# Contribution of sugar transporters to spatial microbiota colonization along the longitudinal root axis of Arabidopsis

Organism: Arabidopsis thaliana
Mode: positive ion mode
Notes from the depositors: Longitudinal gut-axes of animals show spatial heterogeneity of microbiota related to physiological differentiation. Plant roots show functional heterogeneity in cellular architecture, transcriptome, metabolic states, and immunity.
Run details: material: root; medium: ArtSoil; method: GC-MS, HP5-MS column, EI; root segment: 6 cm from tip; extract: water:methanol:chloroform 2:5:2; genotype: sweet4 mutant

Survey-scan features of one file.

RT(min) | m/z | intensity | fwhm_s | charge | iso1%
18.55 | 217.1 | 8.3e3 | 5 | - | -
18.55 | 387.1 | 5.6e3 | 2 | 1 | 32
18.55 | 343.1 | 1.8e3 | 2 | - | -
18.55 | 305.1 | 1.7e3 | 2 | - | -
18.55 | 246.0 | 1.5e3 | 2 | - | -
18.55 | 332.1 | 1.3e3 | 2 | - | -
18.55 | 433.2 | 1.3e3 | 2 | 1 | 43
18.63 | 221.0 | 4.1e3 | 2 | 1 | 22
18.63 | 295.1 | 1.8e3 | 2 | - | -
18.64 | 204.1 | 4.5e3 | 2 | - | -
18.65 | 361.1 | 1.5e3 | 2 | 1 | 36
18.67 | 218.0 | 2.6e3 | 3 | - | -
18.70 | 245.0 | 1.4e3 | 2 | - | -
18.73 | 83.0 | 1.4e3 | 3 | - | -
18.73 | 97.0 | 2.1e3 | 8 | - | -
18.77 | 430.2 | 3.4e3 | 2 | 1 | 36
18.77 | 360.1 | 2.8e3 | 2 | - | -
18.77 | 245.0 | 1.4e3 | 2 | - | -
18.77 | 205.1 | 3.0e3 | 2 | - | -
18.77 | 361.1 | 1.9e3 | 2 | - | -
18.77 | 520.2 | 1.7e3 | 2 | 1 | 49
18.79 | 105.9 | 1.3e3 | 27 | - | -
18.89 | 165.1 | 6.1e3 | 2 | 1 | 18
18.95 | 204.1 | 8.7e3 | 2 | - | -
18.95 | 361.2 | 3.7e3 | 2 | 1 | 34
19.00 | 215.0 | 1.3e3 | 2 | - | -
19.01 | 130.0 | 3.3e3 | 4 | - | -
19.01 | 289.1 | 1.5e3 | 2 | 1 | 28
19.01 | 407.1 | 1.4e3 | 2 | 1 | 29
19.03 | 183.0 | 1.8e3 | 2 | - | -
19.03 | 273.1 | 6.3e3 | 2 | 1 | 22
19.03 | 157.0 | 2.7e3 | 3 | - | -
19.03 | 231.1 | 2.5e3 | 3 | - | -
19.03 | 219.0 | 2.2e3 | 2 | - | -
19.03 | 245.1 | 2.1e3 | 3 | - | -
19.03 | 155.0 | 1.9e3 | 3 | - | -
19.03 | 143.0 | 1.9e3 | 4 | - | -
19.03 | 257.0 | 1.8e3 | 2 | - | -
19.04 | 117.0 | 6.9e3 | 5 | - | -
19.04 | 363.2 | 4.9e3 | 2 | 1 | 34
19.04 | 218.1 | 3.9e3 | 2 | - | -
19.04 | 319.1 | 2.8e3 | 2 | - | -
19.04 | 229.1 | 1.5e3 | 2 | - | -
19.04 | 247.0 | 1.3e3 | 2 | - | -
19.04 | 383.3 | 2.1e3 | 1 | - | -
19.05 | 101.0 | 1.8e3 | 9 | - | -
19.06 | 89.0 | 1.4e3 | 15 | - | -
19.06 | 116.0 | 2.4e3 | 3 | - | -
19.06 | 161.0 | 1.7e3 | 2 | 1 | 19
19.10 | 172.1 | 9.5e3 | 2 | 1 | 20
19.10 | 129.0 | 5.1e3 | 2 | - | -
19.10 | 243.1 | 4.0e3 | 2 | - | -
19.10 | 271.1 | 3.8e3 | 2 | 1 | 32
19.10 | 289.1 | 2.8e3 | 2 | 1 | 26
19.10 | 331.1 | 2.6e3 | 2 | - | -
19.10 | 189.0 | 2.2e3 | 2 | - | -
19.10 | 82.0 | 2.0e3 | 2 | - | -
19.10 | 244.1 | 1.4e3 | 2 | - | -
19.10 | 245.0 | 1.4e3 | 2 | - | -
19.10 | 103.0 | 6.3e3 | 5 | - | -
19.10 | 169.0 | 4.7e3 | 2 | 1 | 20
19.10 | 218.1 | 4.7e3 | 2 | - | -
19.10 | 200.1 | 3.2e3 | 2 | - | -
19.10 | 84.0 | 3.2e3 | 2 | - | -
19.10 | 100.0 | 2.6e3 | 2 | - | -
19.10 | 219.0 | 2.3e3 | 3 | - | -
19.10 | 319.1 | 2.3e3 | 2 | - | -
19.10 | 156.0 | 2.1e3 | 2 | - | -
19.10 | 110.0 | 1.6e3 | 2 | - | -
19.10 | 229.0 | 1.6e3 | 2 | - | -
19.10 | 184.0 | 1.5e3 | 3 | - | -
19.10 | 305.1 | 1.4e3 | 2 | - | -
19.10 | 231.0 | 1.3e3 | 2 | - | -
19.12 | 145.0 | 2.0e3 | 3 | - | -
19.12 | 248.9 | 1.5e3 | 2 | - | -
19.12 | 295.1 | 1.0e4 | 2 | 1 | 32
19.12 | 341.0 | 1.0e4 | 2 | 1 | 31
19.12 | 267.0 | 5.8e3 | 2 | 1 | 29
19.12 | 325.0 | 2.9e3 | 2 | - | -
19.12 | 279.0 | 2.3e3 | 1 | - | -
19.12 | 399.0 | 2.0e3 | 2 | - | -
19.12 | 269.0 | 1.8e3 | 2 | - | -
19.12 | 339.0 | 1.6e3 | 2 | - | -
19.12 | 489.0 | 1.6e3 | 2 | 1 | 38
19.12 | 328.9 | 1.6e3 | 3 | - | -
19.12 | 460.9 | 1.4e3 | 2 | - | -
19.13 | 357.1 | 1.0e4 | 2 | 1 | 29
19.13 | 503.2 | 9.4e3 | 2 | - | -
19.13 | 369.1 | 4.5e3 | 2 | - | -
19.13 | 401.0 | 4.3e3 | 2 | 1 | 35
19.13 | 326.9 | 4.1e3 | 2 | 1 | 31
19.13 | 505.1 | 3.6e3 | 2 | 1 | 44
19.13 | 265.0 | 3.3e3 | 2 | 1 | 27
19.13 | 370.1 | 2.1e3 | 2 | - | -
19.13 | 417.0 | 1.5e3 | 2 | 1 | 43
19.13 | 371.1 | 1.3e3 | 2 | 1 | 32
19.13 | 504.2 | 5.2e3 | 2 | - | -
19.13 | 415.0 | 4.1e3 | 2 | 1 | 45
19.13 | 403.0 | 1.3e3 | 2 | 1 | 42
19.25 | 175.0 | 1.6e3 | 1 | - | -
